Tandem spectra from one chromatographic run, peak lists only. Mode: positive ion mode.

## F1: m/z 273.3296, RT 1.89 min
strong (>30%): 144.0629 255.1131
medium (5-30%): 143.0547 145.1138 161.0766 254.1156 256.0547
weak (<5%): 155.0639 200.1779 203.0984 221.0373 245.1473 246.0017 253.0467 257.1867

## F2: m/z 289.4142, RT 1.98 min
strong (>30%): 134.0779 261.1406 271.1491
medium (5-30%): 157.1630 159.0604 176.9409 198.1176 202.0537 230.0888 243.1187 252.9616 258.1158 262.1500 266.8328 272.1367
weak (<5%): 119.1094 140.9530 187.2223 202.2160 216.0117 217.1152 265.1486 270.0037 272.8995 280.0843

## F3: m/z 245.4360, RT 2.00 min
strong (>30%): 120.0390 121.1115 136.9596 137.9906 144.0622 163.1646 171.0528 185.1146 216.9986 217.1835 221.8118 225.1180 227.1816 228.9284
medium (5-30%): 107.0449 124.9593 129.9357 130.9868 153.0219 161.0802 172.0843 174.9908 186.1337 186.8738 189.1749 196.9907 199.1644 201.0530 202.9460 203.8539 205.1781 208.9899 223.0618 225.9349

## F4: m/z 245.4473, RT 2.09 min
strong (>30%): 120.0152 217.1530
medium (5-30%): 117.1059 122.0525 123.1402 133.0878 135.1206 144.0174 148.9929 153.0533 159.0527 161.0565 163.0841 164.8657 173.0068 175.0620 185.0605 188.8032 193.0529 197.1781 197.9071 198.1907 198.8342 201.1470 203.8923 204.8650 209.0575 215.1785 216.0480 221.9097 225.9996 226.7867 227.0140 227.9836 229.0935 234.8970

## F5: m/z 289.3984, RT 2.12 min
strong (>30%): 134.1052 230.1165 261.1436
medium (5-30%): 141.0779 177.0829 198.0605 202.1760 227.9479 262.1594 271.1605
weak (<5%): 173.1583 187.0458 205.1702 212.0843 217.9908 241.0968 243.2239 253.2100 260.1168 272.0430 273.0262 287.1471

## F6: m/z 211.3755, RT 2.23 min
strong (>30%): 191.1184 192.1155 193.1154 207.9619
medium (5-30%): 119.0824 127.1150 136.0134 138.0588 138.9904 147.1515 148.9596 150.0529 150.9910 155.1467 161.0837 163.1148 166.0533 175.0294 181.8073 187.9275 200.8244

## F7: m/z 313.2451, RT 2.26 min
strong (>30%): 103.0971 109.0833 151.1089 191.1418 206.0651 209.0164 237.2572 239.1362 250.9510 251.9904 255.0832 255.3179 269.0886 275.3320 293.0280 294.1292 294.8921 295.9413 296.3678 296.8159
medium (5-30%): 117.0718 134.1155 139.1725 172.0100 177.1467 184.1468 186.2094 198.0528 211.0218 218.9908 233.9465 241.1700 253.0261 266.1093 291.9589 295.0610

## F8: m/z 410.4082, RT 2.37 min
strong (>30%): 162.0677 190.0549 283.1371
medium (5-30%): 134.1013 191.0558 284.1342 289.0412

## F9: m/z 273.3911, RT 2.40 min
strong (>30%): 144.0842 255.1259 256.0792
medium (5-30%): 143.0651 145.1484 202.9669
weak (<5%): 117.0965 177.0616 185.0889 231.0534 245.1065 257.0433

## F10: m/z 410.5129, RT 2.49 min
strong (>30%): 162.0984 190.0372 283.1440
medium (5-30%): 134.1385 191.0336 284.1649 289.0589

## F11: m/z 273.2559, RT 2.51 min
strong (>30%): 144.0843 255.0720
medium (5-30%): 143.0778 145.0754 177.0348 203.0051 227.9363 229.0098 245.1914 256.0926
weak (<5%): 250.7514 253.1835 257.0593

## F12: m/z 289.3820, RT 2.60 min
strong (>30%): 134.0840 261.1287
medium (5-30%): 100.0510 177.1277 187.0888 198.2162 224.9939 230.0127 243.1424 247.9292 253.1700 259.2544 262.1196 271.0476 271.2254 285.9658
weak (<5%): 139.1158 141.0439 142.0216 165.0121 182.9907 191.0706 202.1088 204.0773 229.0833 230.1695 241.2092 259.8032 268.1830 269.2274 272.0561

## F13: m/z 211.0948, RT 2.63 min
strong (>30%): 111.1417 175.1310 183.0963 190.9453 191.9533
medium (5-30%): 102.9283 127.1247 150.1468 155.0219 163.0843 163.9285 164.9906 168.8645 173.1152 181.9268 191.1194 193.0880 194.8659 199.9620

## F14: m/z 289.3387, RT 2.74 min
strong (>30%): 134.0894 261.1186
medium (5-30%): 117.1155 131.0376 159.0792 168.1782 177.0502 198.0434 202.1604 229.0998 230.1116 243.0789 244.0710 258.0092 262.1735 270.0844 271.1172 286.0070
weak (<5%): 113.0876 134.1672 142.0208 171.2095 187.0849 211.0305 213.1326 227.9281 242.0202 248.7190 256.0536 269.2592

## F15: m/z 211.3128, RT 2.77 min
strong (>30%): 109.1183 179.0839 191.1328 191.9746 192.1990
medium (5-30%): 111.0731 133.0205 141.9281 145.0480 152.9966 163.1152 167.1778 173.0843 181.0521 181.9525 183.0218 192.9590 201.7873 208.9506

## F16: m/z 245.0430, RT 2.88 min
strong (>30%): 120.0463 144.0336 217.0594 225.1328
medium (5-30%): 111.1157 129.0178 131.9505 143.0294 161.1151 163.2094 168.9644 171.9593 173.0392 179.8969 180.9908 183.0038 184.1236 185.0529 185.9905 189.0472 197.0331 199.0842 201.0536 203.0341 215.0789 217.2139 219.9281 221.8274 222.8344 223.1039 223.8334 225.9791 226.9267 227.1603 228.0540 232.0907

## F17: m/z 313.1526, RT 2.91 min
strong (>30%): 145.0424 177.0232 188.0324
medium (5-30%): 104.0519 123.1372 135.0546 136.0219 137.0249 143.0530 146.0786 151.1306 176.1788 209.1156 211.8718 219.2105 220.8974 237.2200 253.9623 256.0459 269.2012 270.9010 277.2787 280.1155 286.9403 289.6827 290.3004 293.0759 293.9429 295.0995 296.1569 296.9135 302.0125 304.9529
weak (<5%): 109.1302 257.0822 294.1371

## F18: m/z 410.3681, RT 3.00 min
strong (>30%): 162.0923 190.0497 283.1409
medium (5-30%): 134.1574 191.0279 284.1452 289.1034
weak (<5%): 163.1637

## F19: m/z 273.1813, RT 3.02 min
strong (>30%): 144.0645 255.1072
medium (5-30%): 143.0763 202.9959 231.2373 245.1776 253.0958 254.1207 256.1066
weak (<5%): 145.1033 155.0218 177.0294 189.1083 225.0785 227.1071 240.9596 252.8177 253.8344

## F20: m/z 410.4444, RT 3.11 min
strong (>30%): 162.0915 190.0644 283.1435
medium (5-30%): 134.1664 163.0611 191.0582 284.1525 289.0417 382.0400 383.0331
weak (<5%): 289.9259 383.9864

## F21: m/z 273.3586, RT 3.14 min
strong (>30%): 144.0428 255.0615 256.0253
medium (5-30%): 143.0679 145.0596 173.0849 202.9926 231.0484 256.1703
weak (<5%): 159.0363 161.0684 172.0963 177.1021 218.1790 227.0645 253.1465 257.1100

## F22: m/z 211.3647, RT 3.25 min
strong (>30%): 151.1250 183.1945 191.9700 193.0800
medium (5-30%): 107.1148 110.1238 111.0302 121.0533 131.1239 138.1257 139.0215 147.0530 149.1106 154.0846 163.9754 182.0218 191.1729 193.9671
weak (<5%): 165.1140

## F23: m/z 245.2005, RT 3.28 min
strong (>30%): 120.0854 172.9610 199.1368 215.0251 217.0738 221.8797
medium (5-30%): 105.0835 128.0377 129.0856 138.1432 138.9889 144.0706 145.0531 153.9283 158.9767 160.9825 181.9260 185.1160 186.2406 189.0841 197.0025 197.9380 201.0522 201.8028 202.8779 203.9019 211.0747 213.0518 216.1360 222.7754 224.8282 225.0997 226.1185 227.0170 227.2464

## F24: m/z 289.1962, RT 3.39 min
strong (>30%): 134.0616 261.1253 270.9890
medium (5-30%): 145.0405 159.0532 177.1262 183.0388 186.0772 198.2494 202.0981 203.1651 227.9594 229.1373 230.0518 233.9653 240.9915 243.0997 243.9970 244.9761 253.0563 255.2298 258.1007 259.1443 262.2280 269.0746 270.0687 271.1390 271.9693
weak (<5%): 190.0615 200.0216 207.1783 214.0577 216.0527 227.1491 256.1106 256.7726

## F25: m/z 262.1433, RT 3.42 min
strong (>30%): 136.0715 157.8699 175.9260 189.9119 203.8925 217.9242 221.8766 233.9500
medium (5-30%): 109.0576 111.0840 115.9408 118.0531 145.8962 159.1156 164.8657 168.0529 173.0659 180.1178 187.7978 191.9557 193.8820 195.1511 196.9285 203.0019 209.0537 213.9612 220.9001 227.8350 231.9918 232.8430 233.1120 234.9080 242.1281 243.0959 244.0150 245.0276

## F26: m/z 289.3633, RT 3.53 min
strong (>30%): 134.1030 261.1577
medium (5-30%): 135.0356 177.1317 197.2311 198.0866 230.1365 241.1711 243.0029 270.0749 271.0338 272.0641 273.1485 286.0208
weak (<5%): 113.1097 125.0530 141.0186 151.1467 158.0531 159.0369 161.9593 202.0870 212.0844 213.0561 225.0068 228.0976 229.1020 230.9998 243.1952 243.9012 247.0623 259.9927 286.9906

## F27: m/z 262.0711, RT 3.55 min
strong (>30%): 157.9605 175.9414 189.9039 203.9178 217.9341 233.9558 243.0937
medium (5-30%): 120.0874 129.9608 141.8714 143.9762 152.9527 159.9637 169.8349 171.8965 176.9451 180.0416 193.9079 201.0531 201.9464 214.2165 215.1507 215.9046 216.9169 221.8293 222.0444 222.2298 222.8357 231.9895 232.9654 234.9653 237.7953 240.8394 242.0602 243.9006 244.1408

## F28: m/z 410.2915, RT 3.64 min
strong (>30%): 162.0731 190.0881 283.1652
medium (5-30%): 134.1407 191.1066 284.1409 289.0514
weak (<5%): 163.0582 289.9179 381.9747

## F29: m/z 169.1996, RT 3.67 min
strong (>30%): 111.0451 121.0859 149.0505
medium (5-30%): 125.0448 126.8656 151.0209
weak (<5%): 139.0174

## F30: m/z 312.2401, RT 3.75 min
strong (>30%): 145.0563 177.0365 188.0210
medium (5-30%): 117.1223 146.0461 178.0281 189.0009
weak (<5%): 175.0577 295.1076

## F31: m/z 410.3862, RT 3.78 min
strong (>30%): 190.0244 283.1299
medium (5-30%): 134.1024 162.0642 191.0482 284.1607 289.0761
weak (<5%): 163.0609 391.0278

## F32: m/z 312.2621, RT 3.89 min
strong (>30%): 145.0390 177.0185 187.9920
medium (5-30%): 104.0180 115.1283 117.1151 137.1323 175.0793 178.0636 188.9934 219.0775 220.9953 232.9630 238.9307 239.1614 241.0296 244.0223 247.9027 248.9966 250.0530 253.9837 264.0533 267.0807 275.1763 284.8083 289.9991 291.9392 292.8082 293.0391 293.9644 295.1136
weak (<5%): 111.1023 145.9778 156.9936 170.0731 216.9918

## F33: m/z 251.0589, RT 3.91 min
strong (>30%): 191.0370 207.0311 231.0201 232.1098 233.0612
medium (5-30%): 126.9917 135.1133 149.0859 151.0282 161.0375 171.1234 172.0532 173.1567 175.1996 176.1136 188.8835 193.0776 206.0374 207.9078 215.0994 219.0768 222.1388
weak (<5%): 121.0457 137.0667 141.0843 157.0731 158.9444 163.1339 177.0923 190.2367 203.2290 204.9591 220.8807 223.0223 234.2750 236.9902

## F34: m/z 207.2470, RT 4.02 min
strong (>30%): 186.8922 187.0374 189.0678
medium (5-30%): 148.9558 151.0842 160.1779 161.0197 173.9899 176.9389 179.0969 180.0845 183.9008 187.2397 191.0892 204.9283
weak (<5%): 117.8966 147.0611 164.9904 190.8644

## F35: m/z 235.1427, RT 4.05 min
strong (>30%): 175.1484 191.0580 192.1691 216.1486
medium (5-30%): 111.9906 129.9902 131.0528 132.8654 139.0678 144.1006 157.0931 159.0873 170.8655 173.9658 176.0093 177.0458 179.0530 187.9949 188.9917 189.9576 192.9269 193.0934 197.1239 201.0406 205.0300 205.9714 207.0037 215.0871 217.0400 217.2392 218.9282 219.8342 222.7406 223.9419 226.1801 232.8376

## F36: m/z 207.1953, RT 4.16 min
strong (>30%): 121.0540 147.0418 149.1784 186.8896 187.9710 199.8236
medium (5-30%): 158.8658 163.1151 182.8027 190.8551

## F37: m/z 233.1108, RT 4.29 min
strong (>30%): 190.0290 205.0396 215.0892
medium (5-30%): 123.1087 132.9904 146.9614 159.8966 172.0362 173.0271 176.1779 177.0930 188.1156 188.9601 191.1971 200.9750 203.1411 203.9899 208.0529 209.9280 213.1024 214.0472 216.9788 224.0532
weak (<5%): 143.9276 160.9685 173.9415 179.0836 187.1431 198.1471 210.2455 222.0838

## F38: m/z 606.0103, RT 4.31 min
strong (>30%): 518.0013 518.9965 561.9709 562.9960
medium (5-30%): 328.9902 395.0634 490.1236 490.9944 491.9891 498.8660 520.0035 544.0120 546.1070 560.0859 586.4136 587.0095 588.8840
weak (<5%): 385.0597 471.1779 476.1788 488.9946 517.0118 519.5706 533.2636 534.9206 545.0220 557.4607 563.9153 569.0263 571.0035 583.3032 589.8733 590.1034 593.0532 593.3551 596.7416

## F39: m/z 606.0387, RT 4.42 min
strong (>30%): 483.9898 490.7306 509.9495 528.0139 545.9546 571.9074 586.8632 587.1497 588.8827 589.9508
medium (5-30%): 443.0747 448.0317 456.0348 474.0568 491.2362 492.0503 517.0922 518.0892 526.0300 527.0939 542.8274 543.9995 545.0415 548.0198 557.2128 560.9720 561.8982 564.0469 569.1266 570.6157 571.1477 571.5156 586.1976 587.8567 588.1660 598.0532

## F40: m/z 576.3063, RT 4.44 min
strong (>30%): 211.1293 251.1261 326.1692 461.2550
medium (5-30%): 183.1720 223.0962 252.1389 327.1796 433.2648 439.2445 440.2221 462.2364 557.1053 558.0699
weak (<5%): 212.1316 287.0096 392.1703 500.2688 529.0217 559.9965

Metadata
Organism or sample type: Fungi
Acquired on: amaZon X
Preparation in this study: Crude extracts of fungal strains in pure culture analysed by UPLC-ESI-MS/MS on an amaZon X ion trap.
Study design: Crude extracts of many fungal strains isolated from plant root endosphere were profiled by UPLC-ESI-MS/MS for chemotaxonomy. Each run is a different strain in pure culture.
Material: crude extract of pure fungal culture
Setting: root endosphere isolate
Method: UPLC-ESI-MS/MS, amaZon X
Dataset: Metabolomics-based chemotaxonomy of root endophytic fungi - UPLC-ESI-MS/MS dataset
